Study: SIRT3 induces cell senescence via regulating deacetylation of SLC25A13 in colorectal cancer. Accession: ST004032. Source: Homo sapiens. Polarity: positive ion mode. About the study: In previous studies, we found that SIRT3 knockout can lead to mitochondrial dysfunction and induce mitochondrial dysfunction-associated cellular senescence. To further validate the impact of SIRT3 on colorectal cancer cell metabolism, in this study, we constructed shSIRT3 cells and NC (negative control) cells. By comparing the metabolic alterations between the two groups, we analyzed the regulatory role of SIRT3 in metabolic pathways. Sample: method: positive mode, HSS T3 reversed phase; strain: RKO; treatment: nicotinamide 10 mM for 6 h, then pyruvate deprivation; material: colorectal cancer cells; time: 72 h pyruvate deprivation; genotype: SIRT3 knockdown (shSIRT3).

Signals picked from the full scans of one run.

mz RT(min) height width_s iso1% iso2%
572.0647 3.60 4.4e5 12 - -
190.0701 3.60 4.1e5 12 - -
102.0549 3.62 3.4e6 11 - -
81.0702 3.63 5.2e6 10 - -
233.1120 3.63 1.9e6 15 - -
132.1499 3.63 1.1e6 13 - -
182.0770 3.63 5.9e5 10 - -
166.0854 3.63 4.1e5 13 - -
118.0860 3.65 3.9e6 5 9 -
132.0651 3.65 1.5e6 12 - -
113.0302 3.65 4.0e5 11 - -
418.3140 3.65 3.9e5 17 - -
394.1449 3.65 3.9e5 12 - -
138.0543 3.66 3.2e6 13 - -
114.0377 3.66 2.2e6 18 - -
440.1308 3.66 2.0e6 19 19 -
139.0748 3.66 4.8e5 6 - -
81.0702 3.68 5.4e6 4 - -
86.0985 3.68 1.4e6 9 - -
297.1654 3.68 1.3e6 8 - -
167.0689 3.68 9.3e5 7 - -
86.0938 3.68 5.8e5 12 - -
331.1355 3.69 1.6e6 5 - -
132.0881 3.69 5.5e5 10 - -
128.0451 3.69 5.0e5 8 - -
143.1060 3.69 4.2e5 40 - -
75.0317 3.69 3.9e5 14 - -
113.0959 3.69 3.8e5 53 - -
258.1071 3.71 3.8e6 13 12 -
126.0658 3.71 3.0e6 14 - -
283.1216 3.71 1.4e6 12 - -
188.0534 3.71 1.2e6 6 - -
423.1710 3.71 1.1e6 7 - -
132.1121 3.71 6.0e5 6 - -
345.1120 3.71 5.7e5 40 - -
347.1443 3.71 4.1e5 8 - -
247.0799 3.71 3.6e5 3 - -
182.0720 3.71 3.5e5 8 - -
739.1792 3.72 5.5e6 21 - -
376.1694 3.72 1.9e6 16 18 -
263.1950 3.73 1.4e6 14 - -
154.0830 3.73 1.3e6 14 - -
150.0766 3.73 9.1e5 12 - -
123.0437 3.75 5.4e6 9 - -
125.0959 3.75 6.0e5 4 - -
87.0936 3.75 5.2e5 31 - -
118.0860 3.76 3.5e6 10 - -
740.1821 3.76 1.5e6 23 30 -
132.1094 3.76 9.4e5 17 - -
132.0905 3.76 7.9e5 11 - -
394.0876 3.76 7.6e5 37 - -
391.2821 3.76 6.1e5 31 - -
183.0836 3.78 5.9e6 24 - -
132.1060 3.78 2.5e6 32 - -
95.0492 3.78 2.5e6 29 - -
132.1515 3.78 1.2e6 8 - -
182.0710 3.78 4.9e5 11 - -
109.0759 3.78 3.8e5 11 - -
164.0334 3.78 3.7e5 13 - -
344.1086 3.79 4.0e6 43 - -
346.1226 3.79 9.2e5 10 - -
108.0443 3.81 1.4e6 69 - -
263.1587 3.81 7.1e5 19 - -
155.0807 3.82 5.9e5 22 - -
141.0539 3.82 4.7e5 132 - -
195.0643 3.84 6.4e5 258 - -
308.5808 3.84 4.8e5 25 - -
87.0806 3.85 2.7e6 57 - -
153.0399 3.85 9.4e5 11 - -
222.0784 3.85 7.4e5 14 - -
325.0413 3.85 5.0e5 13 - -
308.0794 3.88 1.8e6 19 - -
90.0551 3.90 2.5e6 24 - -
426.1483 3.90 2.0e6 7 20 -
182.0885 3.90 7.3e5 5 - -
120.9805 3.90 4.5e5 26 - -
789.1581 3.91 2.7e6 31 33 10
363.1529 3.91 9.5e5 5 - -
183.0771 3.91 5.8e5 10 - -
103.0541 3.91 5.8e5 7 - -
515.1085 3.91 4.6e5 22 - -
109.0647 3.91 4.3e5 19 - -
154.0855 3.91 3.7e5 18 - -
91.0544 3.93 5.9e6 15 8 21
95.0492 3.93 4.5e6 11 9 -
118.0860 3.93 3.8e6 23 - -
613.1557 3.93 2.5e6 48 27 -
121.0644 3.93 2.2e6 34 - -
204.0621 3.93 1.0e6 10 - -
137.0591 3.93 8.4e5 29 - -
184.0725 3.93 4.3e5 26 - -
132.0650 3.96 3.7e6 14 - -
218.1012 3.96 6.0e5 12 - -
90.0551 3.97 3.0e6 58 - -
97.0076 3.97 3.5e5 20 - -
259.1023 3.98 9.6e5 11 - -
154.0465 3.98 7.0e5 11 - -
100.0393 4.00 1.2e6 65 - -
610.6201 4.00 3.9e5 14 - -
102.0549 4.01 4.0e6 115 - -
